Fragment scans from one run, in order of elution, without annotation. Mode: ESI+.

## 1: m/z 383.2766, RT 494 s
m/z	Intensity (%)
383.2748	100
368.3227	15
364.3562	15
324.3220	16
301.2440	38
300.2370	51
255.2147	14
254.2005	14
223.1512	14
216.0652	13

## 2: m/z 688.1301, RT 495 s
m/z	Intensity (%)
639.3919	56
623.3959	62
569.3124	63
565.3541	58
509.2901	60
479.2818	57
459.2775	57
371.2323	78
233.1732	100
221.1397	69

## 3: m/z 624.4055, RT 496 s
m/z	Intensity (%)
583.3203	84
551.3209	100
494.2802	70
448.2999	71
437.2580	67
415.2492	63
411.2212	64
384.7021	96
349.1815	68
186.1277	66

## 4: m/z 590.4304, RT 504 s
m/z	Intensity (%)
588.3636	38
531.3508	54
530.3461	100
505.3427	21
494.2710	22
470.3338	28
433.9055	24
418.2192	24
305.1488	21
280.1526	25

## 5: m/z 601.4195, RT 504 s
m/z	Intensity (%)
563.3760	30
543.3688	26
505.3373	29
448.2896	22
447.2898	100
429.2859	17
389.2491	68
375.1976	18
331.2098	32
239.0922	20

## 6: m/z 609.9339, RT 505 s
m/z	Intensity (%)
607.3644	41
563.3830	76
561.3668	33
505.3347	100
447.2872	85
390.2472	46
389.2472	81
313.1989	43
291.2177	31
233.1735	30

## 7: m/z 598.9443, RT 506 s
m/z	Intensity (%)
581.4579	41
563.3798	36
505.3308	33
448.2891	24
447.2927	100
389.2514	75
371.2281	36
331.2132	37
313.2002	35
233.1779	43

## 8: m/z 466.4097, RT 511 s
m/z	Intensity (%)
464.2849	86
463.2820	100
373.2371	5
357.2325	8
356.2288	46
356.1815	5
355.2249	77
337.1126	4
240.2312	5
195.1209	4

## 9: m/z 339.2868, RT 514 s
m/z	Intensity (%)
339.2841	100
291.2059	3
259.1237	4
256.2639	17
225.1339	3
199.0374	3
196.8674	3
195.0868	3
183.0382	2
179.0173	3

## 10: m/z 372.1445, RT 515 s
m/z	Intensity (%)
372.1428	28
370.3115	8
318.0733	9
317.0867	29
316.0845	100
290.1131	8
283.2197	8
260.0175	79
233.2304	8
198.0338	8

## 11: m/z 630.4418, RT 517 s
m/z	Intensity (%)
621.4122	18
563.3740	36
507.2981	17
506.3463	39
505.3402	44
447.2945	49
389.2499	100
371.2527	20
255.1584	18
233.1752	24

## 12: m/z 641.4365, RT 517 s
m/z	Intensity (%)
641.4345	100
627.3543	7
622.4182	7
621.4162	10
563.3755	11
505.3282	16
503.3192	6
447.2931	14
389.2542	9
313.2001	6

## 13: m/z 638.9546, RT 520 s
m/z	Intensity (%)
637.4151	29
636.0818	34
635.7462	28
563.3753	57
505.3408	61
447.2940	100
389.2502	61
331.2105	34
313.1959	35
233.1717	40

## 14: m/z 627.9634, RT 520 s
m/z	Intensity (%)
621.4145	48
619.3954	41
583.3315	37
563.3714	100
505.3359	83
447.2935	97
389.2542	92
331.2152	56
313.1975	64
291.2133	41

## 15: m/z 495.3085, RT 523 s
m/z	Intensity (%)
495.3072	100
463.2852	3
381.3234	1
374.2437	1
356.2296	8
355.2263	38
345.2239	2
329.1388	1
328.2496	1
295.1554	2

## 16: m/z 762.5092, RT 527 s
m/z	Intensity (%)
760.9954	4
760.5049	5
760.4744	4
577.5077	11
576.5071	44
575.5014	100
350.2670	3
337.2739	3
313.2756	2
184.0726	5

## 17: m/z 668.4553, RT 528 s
m/z	Intensity (%)
665.4379	64
627.3593	85
621.4202	65
613.3394	100
569.3098	71
565.3345	74
563.3713	95
448.2903	64
447.2929	86
233.1747	92

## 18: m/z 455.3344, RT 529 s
m/z	Intensity (%)
455.3311	100
453.3344	8
436.3233	4
301.1267	4
230.0043	4
221.1302	4
219.1434	4
213.0682	4
197.1555	4
189.1615	6

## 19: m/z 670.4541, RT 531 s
m/z	Intensity (%)
670.4542	100
621.4105	5
563.3746	14
561.3730	4
505.3356	11
447.2980	10
389.2494	12
371.2354	3
313.2009	4
197.1154	5

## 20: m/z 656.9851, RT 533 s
m/z	Intensity (%)
655.4223	35
655.0914	67
654.7573	93
621.4169	51
563.3771	37
505.3344	94
447.2905	100
389.2540	60
331.2117	40
233.1744	53

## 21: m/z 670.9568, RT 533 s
m/z	Intensity (%)
670.9566	100
669.4440	4
563.3697	7
505.3325	16
447.2888	13
389.2504	17
331.2068	9
311.1476	6
293.1357	5
233.1777	4

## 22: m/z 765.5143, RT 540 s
m/z	Intensity (%)
763.4593	100
743.4300	11
699.4094	10
667.4284	12
577.5076	38
576.5031	74
575.5049	10
479.2799	10
233.1730	10
206.1527	13

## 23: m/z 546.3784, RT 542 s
m/z	Intensity (%)
546.3752	100
544.3613	20
489.3152	8
437.2127	7
434.2499	14
432.2313	10
377.1939	20
255.1650	5
223.0539	6
183.0680	11

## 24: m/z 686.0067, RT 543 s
m/z	Intensity (%)
622.4176	41
621.4185	71
563.3690	82
505.3369	89
503.3177	60
448.2944	33
447.2950	100
389.2497	96
331.2092	48
233.1727	53

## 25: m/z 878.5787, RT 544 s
m/z	Intensity (%)
583.3611	26
581.2399	25
564.2253	17
563.2196	30
528.3036	25
527.2999	75
472.2439	19
471.2367	73
416.1808	18
415.1747	100

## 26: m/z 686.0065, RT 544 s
m/z	Intensity (%)
679.4591	40
621.4128	54
563.3786	34
505.3371	100
447.2904	59
389.2503	74
387.2340	30
331.2081	39
233.1755	56
227.1260	35

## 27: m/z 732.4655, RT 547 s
m/z	Intensity (%)
732.4624	100
673.4449	12
672.4493	23
621.4128	8
560.3224	10
424.7469	5
391.2237	6
324.1765	11
306.1693	22
184.0700	6

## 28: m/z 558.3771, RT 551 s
m/z	Intensity (%)
558.3768	94
500.3699	19
448.2655	18
447.2528	33
446.2503	100
334.1239	49
236.1264	31
234.1107	17
218.1192	13
197.0814	43

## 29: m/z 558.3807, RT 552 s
m/z	Intensity (%)
558.3779	36
501.3770	43
500.3732	100
448.2652	48
446.2527	27
388.2485	61
254.1361	53
236.1263	44
208.1320	39
197.0813	35

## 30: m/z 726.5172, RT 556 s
m/z	Intensity (%)
621.4168	72
563.3761	41
505.3351	40
447.2953	43
413.2663	46
389.2526	44
364.3586	100
361.2151	29
337.1029	53
233.1751	38

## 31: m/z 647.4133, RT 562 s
m/z	Intensity (%)
647.4125	100
645.4558	68
563.3773	18
535.2857	17
498.3089	17
487.3331	14
281.1418	20
263.1280	26
235.1328	12
193.1110	13

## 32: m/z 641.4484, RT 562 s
m/z	Intensity (%)
641.4429	9
478.3188	17
477.3163	100
391.2862	15
388.2511	10
335.1937	8
318.1830	9
317.1836	19
281.1375	12
263.1337	7

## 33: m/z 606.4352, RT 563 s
m/z	Intensity (%)
606.4324	49
494.3073	50
434.2890	49
364.1779	32
336.1799	96
322.1672	77
276.1641	86
258.1486	100
235.1325	41
217.1226	39

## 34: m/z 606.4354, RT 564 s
m/z	Intensity (%)
606.4397	49
434.2870	56
336.1825	69
322.1645	100
295.2059	43
277.1637	30
276.1595	89
258.1492	62
235.1328	29
217.1227	53

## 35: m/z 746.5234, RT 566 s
m/z	Intensity (%)
679.4471	29
621.4222	26
603.5231	55
602.5183	100
601.5190	79
563.3777	23
506.3394	32
447.2942	32
241.0690	27
184.0746	91

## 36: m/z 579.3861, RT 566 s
m/z	Intensity (%)
579.3849	100
577.4942	4
577.3790	26
524.3127	4
467.3327	4
467.2537	13
446.3361	5
382.2718	5
242.0762	5
235.1318	4

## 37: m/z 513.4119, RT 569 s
m/z	Intensity (%)
513.4137	100
494.4174	3
469.3943	3
450.4674	2
333.8186	2
309.1755	3
296.1903	3
240.0612	3
227.0860	2
221.1281	3

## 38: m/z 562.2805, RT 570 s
m/z	Intensity (%)
562.2807	17
506.2185	5
395.2978	6
356.1153	11
310.3085	18
299.3072	6
282.2768	20
248.2085	20
247.2054	100
233.1531	5

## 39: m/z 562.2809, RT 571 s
m/z	Intensity (%)
562.2799	22
357.1152	6
356.1130	14
310.3104	41
309.3259	6
299.3036	6
282.2792	48
249.2117	7
248.2072	10
247.2058	100

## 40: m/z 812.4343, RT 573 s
m/z	Intensity (%)
810.1871	58
809.0543	70
713.3458	39
649.3950	59
603.5353	56
549.2593	40
439.1676	44
437.1777	97
407.1443	46
405.1391	100

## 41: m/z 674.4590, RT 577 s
m/z	Intensity (%)
674.4619	100
672.9300	16
477.3314	15
421.2572	40
391.2820	54
335.2177	73
313.2734	14
312.1465	21
294.1259	19
293.1741	25

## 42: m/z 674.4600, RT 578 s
m/z	Intensity (%)
674.4609	100
672.1722	19
533.3881	21
502.3105	22
421.2534	23
397.2728	16
335.2183	27
294.1333	40
293.1748	22
266.1389	15

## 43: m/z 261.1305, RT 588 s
m/z	Intensity (%)
261.1307	100
232.1755	11
230.8889	10
200.2326	8
177.0885	12
166.0547	5

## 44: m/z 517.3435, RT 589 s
m/z	Intensity (%)
515.3482	5
499.3831	5
419.2314	14
407.2415	10
364.1824	20
363.1711	100
333.1724	5
308.1148	8
307.1108	52
251.0496	21

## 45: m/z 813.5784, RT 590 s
m/z	Intensity (%)
813.5717	34
679.4613	41
643.5257	63
603.5284	100
599.4965	61
563.3779	60
505.3429	41
447.2878	47
380.1658	72
233.1729	66

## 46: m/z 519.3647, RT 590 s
m/z	Intensity (%)
519.3668	100
428.3784	7
408.2447	6
407.2421	44
363.1701	17
307.1112	23
266.8635	6
251.0494	18
201.1810	7
187.1128	7

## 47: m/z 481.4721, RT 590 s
m/z	Intensity (%)
479.2543	11
299.3052	39
283.2793	18
282.2784	34
271.2684	39
269.2742	16
268.2650	92
254.2442	52
240.2281	100
221.1233	11

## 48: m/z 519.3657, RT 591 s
m/z	Intensity (%)
519.3636	100
517.5165	19
503.3253	13
408.2695	11
407.2397	66
307.1337	11
299.0594	11
290.8256	10
251.0412	10
195.1812	13

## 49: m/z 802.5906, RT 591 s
m/z	Intensity (%)
800.5237	42
745.4687	56
601.5084	53
600.5009	73
599.5065	100
563.3769	56
505.3399	69
447.2949	74
291.2150	52
233.1720	45

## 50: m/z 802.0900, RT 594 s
m/z	Intensity (%)
743.4616	100
679.4639	35
621.4911	45
621.4085	60
601.5210	38
600.5280	37
599.5005	87
505.3262	42
389.2508	43
233.1747	56

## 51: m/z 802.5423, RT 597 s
m/z	Intensity (%)
802.5415	89
744.4651	41
743.4605	100
742.5245	27
621.4836	43
620.4678	55
619.4623	99
367.1771	27
311.1103	51
201.0925	27

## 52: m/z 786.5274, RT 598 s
m/z	Intensity (%)
784.5817	5
727.5179	7
576.5067	5
575.5014	10
574.4910	35
573.4891	100
263.2356	9
237.2234	6
185.0766	6
184.0743	79

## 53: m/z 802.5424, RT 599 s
m/z	Intensity (%)
802.5311	59
744.4616	28
743.4559	43
742.5392	17
741.5469	18
620.4717	68
619.4699	100
599.5015	19
597.4868	34
311.1152	19

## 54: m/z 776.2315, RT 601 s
m/z	Intensity (%)
429.0889	18
371.1003	15
359.0292	35
356.0713	25
355.0698	81
299.0600	40
285.0113	19
281.0504	13
225.0420	12
184.0737	100

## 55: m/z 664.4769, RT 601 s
m/z	Intensity (%)
664.4786	100
661.4791	13
553.3606	32
552.3573	85
510.3506	12
440.2298	13
380.2030	11
334.1979	12
278.1417	17
260.1293	17

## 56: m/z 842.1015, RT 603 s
m/z	Intensity (%)
795.5488	62
737.4955	45
679.4583	100
621.4056	44
599.5012	37
563.3840	51
465.3421	40
447.2932	51
389.2592	35
233.1822	56

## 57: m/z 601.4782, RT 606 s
m/z	Intensity (%)
601.4776	100
599.4692	7
412.3573	10
411.3616	43
397.3380	9
382.3729	6
321.2398	13
319.2269	19
261.2156	7
203.1825	6

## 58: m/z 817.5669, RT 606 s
m/z	Intensity (%)
817.5631	85
815.5480	19
814.5384	15
756.5377	24
602.5058	11
601.5138	38
600.5067	100
599.4970	14
283.1161	57
265.1080	12

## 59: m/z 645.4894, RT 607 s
m/z	Intensity (%)
469.3527	27
406.2204	25
378.2232	37
337.2344	47
309.2031	62
304.1561	19
286.1462	30
265.1800	45
193.1187	59
177.0872	100

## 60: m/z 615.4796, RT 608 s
m/z	Intensity (%)
470.3526	11
469.3524	40
337.2349	71
309.2036	37
223.0589	17
197.0797	16
195.0624	13
194.1212	11
193.1205	84
177.0867	100

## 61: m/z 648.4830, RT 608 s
m/z	Intensity (%)
646.2509	23
406.2215	30
379.2344	22
378.2268	100
322.1634	27
304.1517	45
286.1421	100
226.1230	22
193.1184	38
177.0885	47

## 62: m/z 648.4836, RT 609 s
m/z	Intensity (%)
648.4802	17
646.2544	26
536.3613	17
434.2884	18
406.2236	48
379.2305	26
378.2290	100
304.1535	53
286.1440	72
190.1193	22

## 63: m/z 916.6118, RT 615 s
m/z	Intensity (%)
916.6125	100
914.5974	8
912.6354	3
857.5900	6
856.5948	8
619.5359	4
379.1934	5
378.1907	4
360.1829	5
311.2921	5

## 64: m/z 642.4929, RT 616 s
m/z	Intensity (%)
398.3236	22
314.1984	46
296.1862	29
268.2047	18
230.0742	17
229.0700	87
211.0625	100
202.0723	63
193.0512	48
184.0604	25

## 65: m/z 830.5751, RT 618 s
m/z	Intensity (%)
830.5742	100
828.5605	6
771.5567	7
770.5531	11
599.4984	2
353.1828	2
352.1752	5
335.1688	3
334.1636	8
306.1701	2

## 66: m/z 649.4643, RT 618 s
m/z	Intensity (%)
649.4647	100
647.4480	27
589.4437	7
538.3382	8
537.3405	18
536.3300	3
535.3276	9
425.2102	3
365.1913	3
213.0770	11

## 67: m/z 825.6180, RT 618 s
m/z	Intensity (%)
473.3077	6
353.1763	16
352.1752	78
335.1696	11
334.1648	100
332.1468	8
316.1551	18
306.1703	16
288.1613	19
270.1483	9

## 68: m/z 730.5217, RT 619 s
m/z	Intensity (%)
730.5210	100
728.4893	15
667.5396	24
478.3198	27
477.3152	63
391.2807	25
382.2202	32
312.1446	45
295.1358	28
294.1344	82

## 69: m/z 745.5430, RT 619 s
m/z	Intensity (%)
745.5468	78
743.5184	17
688.5005	16
684.5089	22
602.5115	21
601.5077	72
600.5058	100
599.5097	18
263.2360	20
251.0907	18

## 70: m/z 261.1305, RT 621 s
m/z	Intensity (%)
261.1299	100
259.1140	7
246.9131	9
242.1359	5
225.0412	10
219.1230	8
198.0428	12
184.1128	8
184.0942	12

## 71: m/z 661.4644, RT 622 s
m/z	Intensity (%)
661.4686	100
551.3442	14
549.3388	29
489.3077	12
477.3174	20
308.1490	43
297.2032	10
234.1451	10
208.2059	11
197.0789	10

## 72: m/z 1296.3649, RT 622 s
m/z	Intensity (%)
445.1194	53
430.0891	25
429.0880	79
373.0950	26
372.1008	31
371.1006	91
359.0301	25
356.0704	23
355.0700	100
299.0623	35

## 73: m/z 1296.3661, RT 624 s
m/z	Intensity (%)
445.1220	40
430.0894	26
429.0887	100
373.0894	22
372.1022	32
371.1037	87
359.0254	24
356.0710	39
355.0708	67
299.0599	35

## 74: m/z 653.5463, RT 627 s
m/z	Intensity (%)
544.3567	33
282.1316	15
280.1193	22
265.1262	10
264.1234	100
262.1064	59
236.1284	12
220.0959	20
192.1384	13
190.1221	16

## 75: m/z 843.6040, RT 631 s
m/z	Intensity (%)
843.6044	100
784.5917	18
784.4806	9
783.5819	23
761.6230	12
396.1765	6
393.1556	9
391.2796	7
339.1021	11
323.1599	9

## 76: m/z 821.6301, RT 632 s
m/z	Intensity (%)
761.5928	17
649.4902	12
565.4211	11
537.3536	12
389.2096	29
388.2489	14
346.2206	36
345.2162	100
323.1618	18
305.1551	20

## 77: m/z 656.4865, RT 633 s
m/z	Intensity (%)
656.4878	100
546.3751	20
545.3654	8
544.3537	33
331.1338	6
267.0887	9
265.1204	6
264.1194	20
262.1064	11
192.1379	9

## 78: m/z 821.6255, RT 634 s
m/z	Intensity (%)
819.6522	31
649.4773	23
576.5125	25
535.9774	27
534.9663	88
417.2699	32
389.2022	29
346.2163	35
345.2122	100
305.1480	51

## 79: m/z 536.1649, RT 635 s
m/z	Intensity (%)
416.0410	10
415.0314	9
344.9750	18
326.9660	19
301.0542	13
300.0604	13
299.0611	100
282.2823	17
281.0510	25
239.0948	13

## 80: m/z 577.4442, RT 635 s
m/z	Intensity (%)
577.4405	100
575.3344	19
518.4257	35
517.4225	85
405.3032	31
271.1871	26
253.1798	26
251.0561	18
207.1757	66
191.1758	23

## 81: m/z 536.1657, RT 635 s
m/z	Intensity (%)
415.0412	18
344.9743	35
341.0152	13
326.9720	17
301.0533	25
300.0608	41
299.0615	100
282.2763	16
281.0515	27
223.0645	14

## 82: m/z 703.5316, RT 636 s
m/z	Intensity (%)
594.3979	17
562.4870	27
561.4825	40
425.3241	26
337.2349	83
281.2021	16
266.1801	17
265.1772	100
193.1199	43
177.0891	70

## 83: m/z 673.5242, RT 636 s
m/z	Intensity (%)
673.5342	12
497.3780	37
425.3212	17
338.2397	11
337.2355	100
266.1846	11
265.1767	59
193.1185	60
178.0969	10
177.0883	53

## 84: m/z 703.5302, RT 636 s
m/z	Intensity (%)
594.4047	30
562.4973	37
561.4916	68
550.4136	35
425.3266	50
337.2307	87
266.1777	36
265.1780	100
193.1206	40
177.0879	46

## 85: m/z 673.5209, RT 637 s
m/z	Intensity (%)
670.4975	5
497.3801	37
425.3225	12
338.2368	14
337.2345	81
266.1825	10
265.1766	66
193.1197	44
178.0908	5
177.0889	100

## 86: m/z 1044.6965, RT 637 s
m/z	Intensity (%)
1044.6947	100
1042.6831	16
984.6599	7
877.7432	5
669.9947	5
507.2848	6
434.2192	5
433.1988	7
432.1995	9
404.2043	6

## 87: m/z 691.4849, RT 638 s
m/z	Intensity (%)
691.4877	37
651.4183	21
579.3538	41
575.4998	49
566.3451	35
565.3439	100
453.2185	24
440.2112	24
439.2004	33
424.1405	48

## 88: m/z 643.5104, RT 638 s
m/z	Intensity (%)
498.3847	21
497.3779	46
353.2660	10
338.2363	12
337.2346	100
265.1808	9
209.1514	7
194.1206	9
193.1201	78
177.0877	90

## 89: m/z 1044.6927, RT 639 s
m/z	Intensity (%)
1044.6949	100
1042.6869	8
1041.7625	5
984.6868	6
877.7460	4
506.2707	6
450.2072	8
433.2047	5
432.2035	6
281.0564	3

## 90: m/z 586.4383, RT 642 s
m/z	Intensity (%)
532.3725	3
531.3798	11
530.3751	26
476.3181	4
475.3163	42
474.3124	100
419.2499	8
418.2528	27
362.1863	6
324.2124	3

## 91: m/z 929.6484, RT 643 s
m/z	Intensity (%)
929.6389	100
870.6196	19
796.5417	21
679.4596	37
621.4222	30
564.3757	20
447.2861	23
409.2117	19
389.2374	24
233.1739	19

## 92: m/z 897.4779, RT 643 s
m/z	Intensity (%)
677.3649	9
676.3679	27
675.3509	81
621.2993	12
620.2928	33
619.2901	80
564.2274	25
563.2267	100
471.2536	9
415.1771	24

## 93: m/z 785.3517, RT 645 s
m/z	Intensity (%)
711.2711	4
619.3005	8
576.5038	30
575.5009	100
564.2222	5
563.2284	18
415.1815	4
309.1450	3
306.3237	3
184.0747	27

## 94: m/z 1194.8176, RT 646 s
m/z	Intensity (%)
1194.8256	56
897.4792	51
842.4149	41
841.4196	94
787.4699	47
785.3551	100
732.4302	43
731.4189	85
729.2944	74
563.2250	46

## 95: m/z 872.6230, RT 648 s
m/z	Intensity (%)
872.6226	100
870.6016	14
813.5974	7
812.6053	6
700.4944	3
420.2076	4
380.1775	3
362.1597	9
290.1754	3
217.1016	3

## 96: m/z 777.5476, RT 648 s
m/z	Intensity (%)
777.5477	100
775.5287	35
663.4053	9
605.3945	8
355.0713	6
341.1556	8
285.0989	32
268.0888	9
267.0827	22
184.0713	14

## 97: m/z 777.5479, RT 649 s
m/z	Intensity (%)
777.5444	100
775.5303	40
721.4787	8
717.5229	10
663.4119	8
597.4808	8
575.5062	8
285.0962	20
267.0854	16
184.0714	31

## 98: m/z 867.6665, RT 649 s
m/z	Intensity (%)
436.2356	28
380.1689	92
378.1515	11
363.1627	27
362.1588	100
360.1405	20
352.1743	10
344.1480	10
334.1645	15
316.1531	14

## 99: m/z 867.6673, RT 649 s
m/z	Intensity (%)
436.2337	19
381.1720	13
380.1697	54
363.1637	20
362.1588	100
361.1533	8
360.1451	29
344.1431	9
316.1547	26
290.1782	8

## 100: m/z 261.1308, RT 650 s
m/z	Intensity (%)
261.1292	100
259.1161	13
251.0052	5
247.1282	12
217.1149	14
214.1195	19
176.1089	16

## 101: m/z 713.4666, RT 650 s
m/z	Intensity (%)
713.4716	100
693.4905	10
633.4356	10
573.4907	16
497.2782	5
363.1673	6
359.0499	6
338.1303	5
307.1870	6
282.2797	7

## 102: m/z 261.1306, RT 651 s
m/z	Intensity (%)
261.1304	100
259.2026	9
239.1328	10
217.8833	11
186.0774	8
184.0971	8
175.1021	9

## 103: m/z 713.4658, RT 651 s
m/z	Intensity (%)
713.4663	100
696.6483	6
575.4976	8
574.4824	7
573.4895	18
454.2246	6
419.2622	9
300.2978	15
283.2614	7
282.2802	8

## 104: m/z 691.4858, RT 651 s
m/z	Intensity (%)
691.4785	100
689.4949	43
579.3618	41
576.5067	22
575.5116	40
565.3453	39
561.4980	13
453.2211	33
439.2053	20
327.0745	19

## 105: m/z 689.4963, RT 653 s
m/z	Intensity (%)
689.4976	100
686.4465	9
579.3579	8
578.3780	10
577.3685	31
552.5142	5
465.2389	10
439.1987	9
327.0736	5
195.0625	7

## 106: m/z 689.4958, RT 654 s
m/z	Intensity (%)
689.4952	100
686.4275	3
579.3778	6
578.3730	5
577.3669	24
465.2441	3
439.2031	5
327.0683	4
239.0600	3
223.0604	4

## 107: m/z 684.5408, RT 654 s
m/z	Intensity (%)
313.1325	5
307.2041	4
295.1143	10
285.1340	5
241.0712	14
240.0571	8
239.0546	100
222.0690	4
221.0487	16
195.0641	10

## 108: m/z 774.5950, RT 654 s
m/z	Intensity (%)
774.5947	100
772.5805	31
575.4971	19
555.4193	25
513.3682	40
512.3646	24
511.3584	57
285.0914	25
267.0938	56
249.0749	36

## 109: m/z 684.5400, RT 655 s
m/z	Intensity (%)
313.1278	5
296.1206	5
295.1150	7
257.0656	17
241.0721	5
240.0585	12
239.0546	100
221.0436	26
195.0666	9
193.0482	14

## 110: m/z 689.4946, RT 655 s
m/z	Intensity (%)
689.4941	100
579.3854	5
578.3742	8
577.3685	23
565.3456	2
465.2463	6
327.0768	2
241.0677	2
240.0583	4
239.0520	4

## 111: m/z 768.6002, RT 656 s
m/z	Intensity (%)
480.3336	68
424.2682	58
391.2794	35
368.2025	22
350.1943	25
323.1342	23
322.1273	67
312.1463	23
304.1199	25
278.1390	100

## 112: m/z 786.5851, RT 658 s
m/z	Intensity (%)
786.5854	100
784.5707	19
784.4855	2
674.4612	7
577.5089	3
576.5073	8
575.5025	38
337.1504	3
336.1471	3
184.0720	25

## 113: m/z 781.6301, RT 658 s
m/z	Intensity (%)
597.4847	16
336.1440	82
318.1360	19
316.1210	18
290.1384	38
274.1440	17
247.1525	15
246.1500	22
244.1359	12
184.0727	100

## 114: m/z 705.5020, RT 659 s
m/z	Intensity (%)
705.5042	92
703.5099	100
691.4816	55
580.3607	31
579.3575	89
565.3479	21
562.4878	39
561.4845	28
453.2191	55
327.0785	31

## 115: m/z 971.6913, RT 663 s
m/z	Intensity (%)
971.6852	100
969.7222	14
968.7166	10
913.6759	10
912.6870	22
911.6625	18
598.5128	10
490.3254	9
462.9439	11
267.1482	10

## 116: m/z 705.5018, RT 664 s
m/z	Intensity (%)
705.5050	62
703.5162	11
639.4901	14
580.3630	35
579.3577	100
565.3379	12
561.4827	23
454.2195	10
453.2175	50
327.0767	21

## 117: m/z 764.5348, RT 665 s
m/z	Intensity (%)
707.5049	17
706.5039	54
705.4958	100
621.4848	30
599.5016	38
580.3694	19
579.3622	70
453.2222	22
418.0347	18
300.0584	26

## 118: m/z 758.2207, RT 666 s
m/z	Intensity (%)
429.0887	25
415.0371	40
359.0277	69
355.0675	39
341.0172	29
299.0613	100
281.0510	41
239.0950	34
225.0417	26
184.0733	45

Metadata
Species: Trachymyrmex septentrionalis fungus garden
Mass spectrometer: maXis
Method: C18 reversed phase, ESI, maXis Q-TOF
Material: fungus garden
Extract: dichloromethane/methanol
Data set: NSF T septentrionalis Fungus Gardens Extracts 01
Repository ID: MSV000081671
